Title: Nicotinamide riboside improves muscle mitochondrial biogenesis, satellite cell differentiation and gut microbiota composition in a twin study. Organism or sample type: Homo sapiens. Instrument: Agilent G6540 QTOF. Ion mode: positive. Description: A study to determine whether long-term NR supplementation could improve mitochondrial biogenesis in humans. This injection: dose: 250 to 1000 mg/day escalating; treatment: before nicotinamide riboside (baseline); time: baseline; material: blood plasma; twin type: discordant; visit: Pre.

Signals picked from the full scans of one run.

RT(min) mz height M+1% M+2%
9.63 664.452 9.0e2 - -
9.63 212.145 6.1e2 - -
9.63 166.121 4.7e2 - -
9.63 538.541 3.8e2 - -
9.64 119.089 1.5e3 - -
9.64 237.168 4.2e2 - -
9.64 675.677 4.0e2 - -
9.65 225.133 6.8e2 - -
9.65 251.186 4.1e2 - -
9.65 243.288 4.0e2 - -
9.66 325.200 5.6e2 - -
9.67 181.169 4.4e2 - -
9.67 614.481 4.0e2 - -
9.68 394.167 8.3e2 - -
9.68 408.367 5.4e2 - -
9.68 358.367 4.6e2 - -
9.69 208.134 7.0e2 - -
9.69 271.916 4.1e2 - -
9.73 225.131 5.4e2 - -
9.73 256.174 4.9e2 - -
9.74 226.160 5.5e2 - -
9.75 235.002 7.3e2 - -
9.76 214.253 4.3e2 - -
9.76 239.083 3.8e2 - -
9.77 145.985 4.6e2 - -
9.78 295.209 5.1e2 - -
9.78 279.161 4.6e2 - -
9.79 199.133 6.2e2 - -
9.80 284.296 5.8e2 - -
9.80 135.056 5.0e2 - -
9.81 123.087 5.0e2 - -
9.82 243.287 5.9e2 - -
9.82 208.137 5.6e2 - -
9.85 123.055 4.4e2 - -
9.86 429.405 4.5e2 - -
9.86 141.101 4.5e2 - -
9.86 177.957 3.8e2 - -
9.88 380.339 4.9e2 - -
9.89 137.070 7.2e2 - -
9.89 199.129 6.3e2 - -
9.89 218.982 4.6e2 - -
9.89 419.309 3.9e2 - -
9.90 369.382 4.4e2 - -
9.90 316.319 4.2e2 - -
9.90 90.935 3.8e2 - -
9.91 229.198 5.6e2 - -
9.91 226.179 5.1e2 - -
9.91 408.365 4.9e2 - -
9.94 125.107 1.7e3 - -
9.94 225.132 7.4e2 - -
9.94 210.164 5.3e2 - -
9.94 565.566 4.3e2 - -
9.95 350.327 5.7e2 - -
9.96 256.173 4.9e2 - -
9.96 139.048 4.2e2 - -
9.97 244.191 8.6e2 - -
9.97 279.158 5.0e2 - -
9.97 203.063 4.8e2 - -
9.97 413.266 4.3e2 - -
9.98 141.067 4.2e2 - -
9.99 182.985 1.4e3 - -
9.99 145.985 5.1e2 - -
10.00 222.113 1.0e3 - -
10.01 111.055 5.9e2 - -
10.02 239.149 6.8e2 - -
10.02 393.291 5.6e2 - -
10.02 113.132 4.0e2 - -
10.03 212.146 6.5e2 - -
10.03 218.981 6.0e2 - -
10.03 256.174 5.7e2 - -
10.03 193.975 4.0e2 - -
10.04 141.958 9.5e2 - -
10.04 312.362 9.1e2 - -
10.05 104.071 8.8e2 - -
10.05 336.324 6.6e2 - -
10.05 428.337 6.5e2 - -
10.05 129.102 6.2e2 - -
10.05 310.309 5.0e2 - -
10.06 435.324 7.4e2 - -
10.06 272.231 4.4e2 - -
10.07 235.000 5.9e2 - -
10.07 195.188 4.1e2 - -
10.08 111.055 5.5e2 - -
10.08 226.160 4.0e2 - -
10.09 266.222 6.4e2 - -
10.09 340.349 5.2e2 - -
10.09 380.337 4.6e2 - -
10.10 112.040 5.9e2 - -
10.10 350.322 4.4e2 - -
10.10 413.268 4.2e2 - -
10.10 322.284 3.9e2 - -
10.12 209.138 7.1e2 - -
10.12 143.117 6.2e2 - -
10.12 172.956 5.2e2 - -
10.12 211.170 3.9e2 - -
10.13 284.292 4.5e2 - -
10.13 284.204 4.2e2 - -
10.13 84.959 4.1e2 - -
10.13 240.176 4.0e2 - -
10.15 382.379 1.1e3 - -
